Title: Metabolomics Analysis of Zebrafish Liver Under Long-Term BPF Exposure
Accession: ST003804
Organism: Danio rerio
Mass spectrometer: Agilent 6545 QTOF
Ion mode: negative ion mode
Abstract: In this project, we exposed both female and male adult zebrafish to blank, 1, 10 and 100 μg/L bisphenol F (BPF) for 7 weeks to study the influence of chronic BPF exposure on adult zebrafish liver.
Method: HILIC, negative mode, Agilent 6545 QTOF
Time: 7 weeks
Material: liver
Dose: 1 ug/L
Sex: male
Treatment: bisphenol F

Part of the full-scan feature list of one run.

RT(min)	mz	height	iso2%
0.35	119.0	1.2e4	-
0.42	495.0	2.3e2	-
0.43	85.0	3.3e2	-
0.45	246.0	2.9e2	-
0.56	119.0	1.2e4	-
0.61	87.0	5.1e2	-
0.63	261.9	4.4e2	-
0.65	89.0	6.9e2	-
0.68	93.0	2.8e2	-
0.70	143.1	6.2e2	-
0.73	210.9	3.5e2	-
0.75	169.1	6.6e2	-
0.78	336.9	9.6e2	-
0.78	183.0	3.5e2	-
0.78	238.1	2.6e2	-
0.80	173.0	2.6e3	-
0.81	171.0	6.5e2	-
0.81	343.1	3.9e2	-
0.85	208.9	6.5e2	-
0.85	155.0	4.9e2	-
0.86	83.0	5.7e2	-
0.90	865.5	1.4e4	17
0.90	509.3	7.4e3	-
0.90	513.2	6.7e2	-
0.90	467.1	3.9e2	-
0.91	309.2	1.8e3	-
0.91	337.2	1.4e3	-
0.91	485.1	1.1e3	-
0.91	499.2	9.8e2	-
0.91	489.3	8.6e2	-
0.91	319.2	7.8e2	-
0.91	349.2	7.3e2	-
0.91	381.2	7.2e2	-
0.91	397.2	3.7e2	-
0.93	311.2	1.9e4	4
0.93	325.2	1.8e4	4
0.93	339.2	9.3e3	4
0.93	265.1	9.2e3	4
0.93	279.2	1.0e3	-
0.93	495.1	9.0e2	-
0.93	121.0	5.0e2	-
0.95	321.2	1.3e4	4
0.95	297.2	5.7e3	-
0.95	353.2	7.2e2	-
0.96	473.3	6.9e3	5
0.96	327.2	6.4e3	12
0.96	605.4	1.9e3	-
0.96	311.3	7.8e2	-
0.96	157.1	6.2e2	-
0.96	911.6	4.1e2	-
0.98	283.3	1.1e5	1
0.98	885.6	1.0e4	11
0.98	883.5	6.7e3	-
0.98	834.5	6.5e3	18
0.98	281.3	6.3e3	-
0.98	806.5	3.9e3	24
0.98	279.2	3.3e3	-
0.98	301.2	1.5e3	-
0.98	305.2	1.2e3	-
0.98	881.5	1.2e3	-
0.98	857.5	1.2e3	-
0.98	253.2	1.0e3	-
0.98	303.2	9.1e2	-
0.98	535.3	8.2e2	-
0.98	269.2	7.3e2	-
0.98	909.6	5.3e2	-
0.98	832.5	4.2e2	-
1.00	255.2	1.6e5	1
1.00	654.3	2.9e3	-
1.00	312.3	1.1e3	-
1.00	301.2	1.0e3	-
1.00	241.2	9.3e2	-
1.00	626.3	7.0e2	-
1.00	297.2	5.2e2	-
1.00	855.5	4.9e2	-
1.00	299.2	4.2e2	-
1.00	129.1	3.5e2	-
1.00	171.1	3.2e2	-
1.01	227.2	2.2e3	-
1.01	445.4	8.6e2	-
1.01	746.5	6.7e2	-
1.01	429.4	6.5e2	-
1.01	388.2	4.4e2	-
1.01	271.2	3.8e2	-
1.03	293.2	1.1e5	1
1.03	762.5	6.0e3	27
1.03	790.5	2.1e3	25
1.03	269.1	1.5e3	-
1.03	515.3	1.2e3	-
1.03	236.1	1.1e3	-
1.03	788.5	1.0e3	-
1.03	736.5	8.4e2	-
1.03	221.2	7.4e2	-
1.03	461.4	7.1e2	-
1.03	786.5	7.0e2	-
1.03	738.5	5.4e2	-
1.03	766.5	5.3e2	-
1.05	336.3	1.6e3	-
1.05	199.2	1.4e3	-
1.05	697.3	9.3e2	-
